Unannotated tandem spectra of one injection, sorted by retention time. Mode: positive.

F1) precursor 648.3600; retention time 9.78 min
648.359 (999)
645.356 (150)
646.029 (150)
144.075 (90)
645.500 (86)
645.689 (79)
646.559 (69)
166.090 (66)
601.003 (66)
221.134 (62)
645.436 (59)
372.366 (58)
508.514 (58)
646.691 (57)

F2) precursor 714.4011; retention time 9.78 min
714.400 (999)
177.112 (45)
346.903 (45)
711.435 (42)
133.087 (42)
166.089 (39)
711.506 (36)
593.559 (36)
524.321 (34)
199.108 (32)
177.065 (32)
576.728 (32)
193.119 (31)
191.124 (31)

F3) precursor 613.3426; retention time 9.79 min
613.338 (999)
611.422 (124)
352.298 (62)
115.088 (59)
180.088 (55)
474.389 (54)
164.919 (53)
575.367 (51)
116.075 (48)
172.097 (47)
318.012 (47)
221.115 (43)
221.226 (43)
225.227 (43)

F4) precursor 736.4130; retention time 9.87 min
736.413 (999)
357.279 (95)
164.917 (60)
734.524 (58)
199.166 (53)
438.280 (50)
692.376 (44)
734.411 (43)
643.667 (41)
136.075 (41)
117.091 (40)
252.987 (39)
142.936 (38)
674.255 (38)

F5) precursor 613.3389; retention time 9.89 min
613.339 (999)
611.319 (80)
133.087 (68)
188.100 (67)
177.112 (64)
284.815 (63)
202.061 (53)
611.443 (51)
144.074 (50)
90.977 (48)
271.255 (41)
115.086 (41)
394.384 (40)
446.274 (40)

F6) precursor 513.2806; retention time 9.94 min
513.278 (999)
133.087 (790)
166.094 (413)
186.110 (315)
188.105 (310)
89.062 (292)
142.939 (269)
268.110 (269)
184.885 (243)
442.277 (218)
196.120 (183)
165.924 (179)
190.907 (176)
232.128 (176)

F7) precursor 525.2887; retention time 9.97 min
525.287 (999)
133.087 (40)
177.110 (37)
210.120 (37)
89.059 (24)
184.886 (24)
309.185 (23)
236.234 (21)
509.447 (21)
419.222 (20)
190.903 (19)
144.075 (18)
393.209 (18)
102.069 (18)

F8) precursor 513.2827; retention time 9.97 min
513.277 (999)
177.110 (605)
166.089 (536)
87.044 (450)
133.086 (450)
124.086 (341)
144.075 (302)
268.112 (286)
188.102 (278)
511.373 (275)
375.195 (264)
284.813 (247)
449.232 (239)
511.254 (233)

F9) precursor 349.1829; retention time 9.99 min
349.182 (999)
148.087 (71)
179.143 (70)
331.142 (64)
172.096 (62)
264.108 (61)
129.069 (58)
308.112 (56)
121.117 (54)
161.094 (54)
193.009 (53)
226.117 (51)
347.242 (51)
128.080 (49)

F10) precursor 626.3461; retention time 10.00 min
626.345 (999)
232.129 (103)
623.370 (99)
624.373 (94)
188.103 (87)
144.073 (86)
605.005 (85)
266.251 (83)
133.085 (76)
313.145 (67)
131.071 (64)
210.118 (61)
624.465 (60)
601.658 (59)

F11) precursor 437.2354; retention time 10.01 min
437.235 (999)
184.887 (67)
186.111 (56)
268.108 (31)
435.222 (30)
199.172 (29)
435.337 (28)
127.091 (24)
212.125 (23)
272.155 (23)
174.101 (23)
393.110 (23)
357.197 (23)
189.005 (22)

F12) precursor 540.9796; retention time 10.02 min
538.295 (999)
133.086 (503)
144.077 (398)
177.113 (387)
89.061 (320)
539.281 (306)
188.102 (302)
221.144 (251)
120.985 (210)
166.091 (208)
538.803 (184)
393.213 (181)
91.055 (175)
480.257 (169)

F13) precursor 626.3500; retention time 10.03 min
626.350 (999)
89.061 (151)
166.088 (120)
144.073 (99)
601.982 (95)
623.372 (88)
97.109 (74)
280.203 (67)
102.069 (67)
87.044 (64)
145.060 (64)
235.790 (64)
191.771 (62)
184.891 (61)

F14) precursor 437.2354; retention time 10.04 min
437.236 (999)
172.097 (56)
184.889 (34)
187.115 (31)
200.124 (25)
108.937 (24)
393.437 (23)
394.365 (23)
101.057 (23)
379.210 (21)
144.089 (20)
116.051 (20)
212.085 (20)
161.099 (20)

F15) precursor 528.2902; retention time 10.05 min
525.288 (999)
526.292 (479)
528.293 (345)
236.234 (112)
237.241 (84)
144.079 (81)
133.086 (64)
254.247 (61)
525.386 (58)
101.059 (49)
80.055 (48)
148.986 (46)
193.035 (43)
509.451 (43)

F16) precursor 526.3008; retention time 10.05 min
236.237 (999)
133.084 (586)
177.112 (379)
509.439 (376)
144.074 (370)
254.142 (354)
166.090 (335)
283.122 (326)
287.149 (313)
515.292 (288)
224.234 (285)
524.357 (279)
190.900 (276)
268.114 (260)

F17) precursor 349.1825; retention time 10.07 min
349.182 (999)
347.164 (116)
292.222 (99)
97.103 (89)
264.114 (84)
241.086 (82)
243.146 (82)
321.192 (81)
248.152 (80)
310.186 (80)
156.081 (75)
144.079 (74)
347.280 (72)
163.083 (71)

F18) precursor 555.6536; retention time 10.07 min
166.089 (999)
188.101 (928)
177.108 (858)
144.076 (696)
89.061 (666)
133.085 (636)
284.806 (459)
172.100 (449)
80.950 (424)
147.065 (414)
479.249 (409)
88.049 (394)
102.069 (394)
160.073 (383)

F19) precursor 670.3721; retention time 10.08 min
670.375 (999)
309.193 (69)
177.112 (68)
668.420 (64)
144.075 (60)
667.398 (58)
188.099 (55)
419.221 (52)
134.085 (50)
93.071 (47)
608.418 (45)
166.090 (44)
89.059 (41)
163.177 (41)

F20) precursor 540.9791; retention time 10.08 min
538.291 (999)
524.503 (650)
221.137 (615)
144.076 (576)
270.278 (541)
539.276 (524)
232.128 (454)
86.064 (441)
133.085 (427)
525.281 (414)
480.254 (410)
219.171 (401)
331.168 (388)
268.272 (371)

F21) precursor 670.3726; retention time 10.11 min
670.373 (999)
166.090 (100)
668.445 (82)
177.116 (80)
188.100 (64)
667.400 (59)
133.085 (54)
283.172 (53)
668.269 (53)
306.124 (51)
229.980 (47)
487.327 (47)
668.533 (47)
186.127 (46)

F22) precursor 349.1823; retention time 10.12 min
349.183 (999)
265.154 (107)
123.080 (106)
321.312 (105)
124.121 (99)
97.102 (91)
91.059 (77)
248.147 (76)
165.118 (75)
102.979 (73)
95.088 (71)
179.142 (70)
290.187 (68)
230.135 (67)

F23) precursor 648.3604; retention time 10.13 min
648.361 (999)
646.362 (153)
645.360 (110)
216.919 (85)
645.696 (85)
133.086 (79)
254.099 (65)
645.467 (62)
90.977 (59)
168.087 (58)
284.815 (58)
102.067 (52)
582.332 (50)
322.191 (49)

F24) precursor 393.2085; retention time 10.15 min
393.209 (999)
134.096 (254)
323.255 (54)
184.890 (39)
172.095 (38)
349.361 (37)
391.215 (37)
324.259 (31)
322.248 (30)
359.167 (25)
161.015 (24)
144.086 (24)
236.163 (23)
318.292 (23)

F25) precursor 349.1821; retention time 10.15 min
349.184 (999)
347.195 (106)
265.147 (79)
248.147 (78)
260.084 (62)
110.084 (57)
302.154 (57)
244.043 (53)
194.240 (49)
253.129 (48)
183.084 (47)
130.090 (47)
147.082 (47)
205.130 (47)

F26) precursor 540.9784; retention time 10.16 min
538.800 (999)
184.890 (988)
538.295 (855)
133.085 (722)
188.101 (501)
524.508 (471)
539.285 (471)
270.275 (448)
177.111 (433)
144.076 (422)
525.501 (391)
210.120 (361)
506.493 (353)
135.108 (342)

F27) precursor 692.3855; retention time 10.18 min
692.387 (999)
210.115 (130)
689.718 (107)
177.114 (93)
690.540 (71)
133.087 (62)
689.407 (56)
227.199 (53)
173.150 (52)
218.919 (51)
232.144 (47)
109.101 (45)
310.280 (45)
247.236 (42)

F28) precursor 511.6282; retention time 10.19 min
144.075 (999)
177.110 (805)
124.082 (751)
221.139 (743)
202.118 (689)
172.046 (651)
435.210 (627)
178.117 (619)
375.196 (619)
166.091 (604)
280.053 (558)
158.968 (550)
309.826 (550)
210.118 (542)

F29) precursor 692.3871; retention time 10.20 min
692.385 (999)
309.273 (94)
133.085 (87)
144.077 (73)
132.990 (65)
177.114 (56)
221.133 (54)
131.074 (49)
210.117 (45)
89.063 (43)
226.951 (43)
689.455 (43)
232.128 (42)
119.084 (42)

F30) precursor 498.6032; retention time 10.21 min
172.097 (999)
268.115 (710)
498.605 (703)
186.116 (396)
242.251 (379)
133.083 (355)
243.115 (344)
480.481 (341)
238.252 (296)
493.761 (286)
415.241 (282)
212.238 (279)
194.083 (276)
184.888 (269)

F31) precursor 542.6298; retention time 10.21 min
542.627 (999)
144.077 (340)
199.095 (333)
184.889 (266)
265.165 (248)
270.282 (203)
177.007 (195)
138.910 (159)
172.095 (149)
191.770 (148)
90.067 (146)
177.113 (146)
539.438 (144)
507.496 (138)

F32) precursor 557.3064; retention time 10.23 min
557.305 (999)
133.085 (346)
144.076 (275)
555.466 (175)
177.114 (156)
285.815 (149)
221.139 (136)
498.596 (122)
264.265 (115)
265.270 (113)
172.095 (111)
195.127 (108)
479.247 (106)
89.060 (101)

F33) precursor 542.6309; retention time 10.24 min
542.637 (999)
166.089 (360)
133.086 (278)
524.504 (261)
144.077 (219)
270.279 (208)
254.095 (166)
513.952 (158)
146.918 (145)
188.099 (143)
190.910 (141)
540.426 (141)
131.070 (139)
178.118 (137)

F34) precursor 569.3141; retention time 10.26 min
569.313 (999)
177.115 (63)
144.075 (61)
232.132 (52)
166.089 (40)
221.139 (35)
133.084 (32)
89.063 (29)
210.118 (26)
211.133 (26)
243.137 (26)
217.894 (25)
188.103 (24)
567.251 (24)

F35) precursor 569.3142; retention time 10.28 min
569.314 (999)
177.112 (73)
144.074 (69)
133.084 (56)
162.997 (54)
172.093 (53)
166.087 (51)
188.101 (38)
232.128 (37)
567.295 (35)
191.768 (33)
184.887 (32)
342.772 (27)
100.126 (27)

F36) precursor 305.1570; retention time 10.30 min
305.157 (999)
224.089 (197)
113.061 (150)
165.112 (145)
97.031 (144)
106.068 (123)
303.166 (123)
82.955 (117)
213.892 (115)
249.132 (115)
192.115 (112)
255.031 (112)
163.091 (109)
182.116 (107)

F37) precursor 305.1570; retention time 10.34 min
305.157 (999)
124.090 (114)
144.065 (114)
151.122 (111)
166.100 (111)
147.092 (110)
107.049 (107)
303.143 (107)
212.117 (100)
238.156 (100)
275.101 (100)
122.099 (98)
249.136 (94)
279.132 (94)

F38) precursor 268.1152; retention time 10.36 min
101.059 (999)
186.113 (665)
87.046 (531)
172.098 (530)
102.062 (224)
112.075 (165)
133.087 (145)
187.118 (143)
196.098 (132)
194.073 (106)
86.062 (102)
100.080 (102)
88.048 (100)
173.108 (99)

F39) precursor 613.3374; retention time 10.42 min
613.338 (999)
611.492 (86)
610.075 (78)
610.414 (61)
102.067 (58)
166.093 (53)
611.434 (50)
180.104 (47)
177.113 (46)
346.084 (46)
225.220 (45)
232.129 (43)
90.977 (42)
195.085 (41)

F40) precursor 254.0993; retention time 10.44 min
172.096 (999)
87.045 (824)
173.101 (178)
112.077 (142)
88.046 (134)
210.103 (126)
86.061 (118)
175.089 (100)
211.119 (83)
169.089 (79)
113.078 (77)
198.088 (75)
226.104 (72)
168.061 (71)

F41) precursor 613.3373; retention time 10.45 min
613.338 (999)
611.495 (67)
172.100 (55)
582.314 (49)
219.178 (44)
610.426 (43)
610.087 (41)
166.108 (40)
125.100 (39)
572.342 (38)
527.950 (37)
557.632 (35)
158.966 (35)
357.130 (34)

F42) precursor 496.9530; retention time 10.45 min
177.110 (999)
494.263 (662)
495.236 (533)
89.059 (491)
172.095 (418)
161.121 (376)
125.095 (341)
254.093 (337)
133.086 (333)
246.062 (329)
144.077 (320)
187.124 (307)
221.042 (307)
494.560 (307)

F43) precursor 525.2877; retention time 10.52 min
525.287 (999)
264.269 (75)
133.087 (40)
162.997 (26)
177.117 (25)
199.096 (25)
134.096 (21)
166.100 (20)
333.200 (19)
523.262 (19)
391.188 (18)
144.072 (17)
221.147 (17)
210.115 (17)

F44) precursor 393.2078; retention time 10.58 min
393.208 (999)
391.195 (67)
172.094 (37)
134.098 (28)
263.136 (27)
115.087 (25)
244.160 (24)
127.987 (24)
169.088 (24)
228.205 (24)
135.101 (23)
329.061 (23)
205.136 (22)
256.089 (22)

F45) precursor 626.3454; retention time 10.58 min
626.347 (999)
621.418 (98)
221.135 (95)
623.371 (92)
624.377 (90)
362.276 (82)
166.091 (78)
505.331 (78)
98.064 (75)
177.107 (75)
602.303 (75)
135.114 (74)
144.077 (72)
371.250 (72)

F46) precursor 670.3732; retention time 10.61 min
670.375 (999)
177.109 (103)
667.393 (80)
133.082 (72)
221.135 (67)
260.174 (49)
124.084 (48)
668.105 (45)
144.080 (44)
663.105 (44)
361.040 (40)
351.256 (38)
179.068 (38)
438.278 (38)

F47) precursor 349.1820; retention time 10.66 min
349.181 (999)
347.171 (107)
271.137 (61)
109.099 (58)
165.015 (55)
246.068 (55)
184.163 (54)
100.076 (50)
149.134 (50)
230.095 (50)
172.092 (49)
153.090 (48)
163.095 (47)
185.111 (47)

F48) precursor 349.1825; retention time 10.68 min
349.182 (999)
347.161 (110)
112.074 (58)
279.138 (49)
164.146 (48)
133.033 (45)
190.116 (45)
195.978 (45)
168.094 (45)
84.045 (44)
156.181 (43)
248.200 (43)
277.182 (43)
315.160 (43)

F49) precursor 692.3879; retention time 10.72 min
692.385 (999)
133.087 (83)
144.078 (74)
177.113 (52)
563.847 (49)
261.137 (48)
210.111 (46)
622.405 (44)
677.506 (43)
618.428 (43)
689.082 (43)
573.395 (42)
243.134 (41)
347.170 (41)

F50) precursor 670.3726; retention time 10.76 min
670.372 (999)
166.088 (103)
667.407 (66)
604.417 (57)
133.088 (52)
613.328 (49)
604.334 (49)
668.404 (49)
89.063 (46)
411.801 (44)
380.236 (43)
404.711 (43)
188.096 (43)
648.442 (39)

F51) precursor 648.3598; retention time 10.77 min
648.359 (999)
645.693 (121)
524.279 (66)
646.231 (63)
177.109 (55)
447.287 (55)
506.327 (50)
366.919 (46)
646.362 (46)
162.994 (44)
409.770 (44)
646.035 (44)
90.979 (44)
422.267 (43)

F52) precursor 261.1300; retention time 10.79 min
261.131 (999)
184.097 (159)
244.164 (158)
218.147 (148)
179.118 (130)
134.096 (127)
158.060 (125)
176.119 (125)
124.077 (123)
117.070 (122)
120.082 (119)
146.085 (114)
192.142 (109)
118.068 (107)

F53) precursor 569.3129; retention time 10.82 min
569.313 (999)
177.110 (65)
543.290 (42)
184.887 (32)
221.785 (26)
226.949 (24)
401.268 (24)
373.241 (23)
102.067 (22)
146.093 (22)
133.087 (22)
158.962 (21)
537.411 (21)
333.185 (20)

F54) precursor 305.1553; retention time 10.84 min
305.157 (999)
101.061 (173)
185.103 (163)
86.060 (148)
212.235 (143)
245.156 (130)
238.076 (126)
113.061 (118)
179.089 (115)
141.107 (113)
177.091 (113)
250.095 (113)
245.190 (111)
177.065 (108)

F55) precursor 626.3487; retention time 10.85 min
626.345 (999)
144.074 (119)
170.100 (78)
158.967 (74)
216.923 (70)
252.096 (69)
623.381 (66)
554.365 (61)
188.134 (59)
607.251 (59)
288.989 (55)
218.919 (54)
601.344 (54)
420.880 (53)

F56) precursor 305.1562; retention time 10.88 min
305.156 (999)
182.116 (208)
145.105 (167)
140.112 (112)
208.128 (105)
110.098 (100)
113.059 (100)
203.060 (100)
146.091 (97)
122.068 (96)
261.127 (94)
138.103 (93)
192.090 (93)
237.099 (89)

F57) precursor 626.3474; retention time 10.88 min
626.347 (999)
624.384 (112)
133.087 (91)
623.379 (63)
158.969 (59)
226.947 (57)
144.079 (54)
572.643 (49)
623.442 (49)
216.922 (47)
80.949 (44)
166.092 (43)
173.999 (42)
481.272 (42)

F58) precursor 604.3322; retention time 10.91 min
604.334 (999)
601.668 (200)
601.997 (126)
602.343 (115)
601.328 (101)
158.962 (90)
151.085 (89)
188.123 (83)
315.057 (75)
373.245 (75)
232.126 (74)
110.104 (71)
318.994 (71)
177.110 (70)

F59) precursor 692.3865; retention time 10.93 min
692.387 (999)
226.953 (79)
144.077 (54)
216.923 (47)
133.088 (43)
222.140 (37)
593.399 (30)
175.098 (29)
90.977 (29)
158.964 (28)
148.058 (27)
447.783 (27)
128.107 (26)
188.105 (26)

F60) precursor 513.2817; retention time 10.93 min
513.283 (999)
186.108 (311)
221.140 (221)
172.096 (217)
469.383 (217)
188.108 (210)
177.109 (189)
218.922 (171)
184.889 (169)
125.022 (167)
210.112 (156)
274.818 (153)
243.096 (151)
122.057 (149)

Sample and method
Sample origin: Homo sapiens
Instrument: maXis (Bruker Daltonics maXis series)
Preparation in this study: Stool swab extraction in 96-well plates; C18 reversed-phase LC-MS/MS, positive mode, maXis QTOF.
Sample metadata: dose: dilution factor 2; material: human stool
Study: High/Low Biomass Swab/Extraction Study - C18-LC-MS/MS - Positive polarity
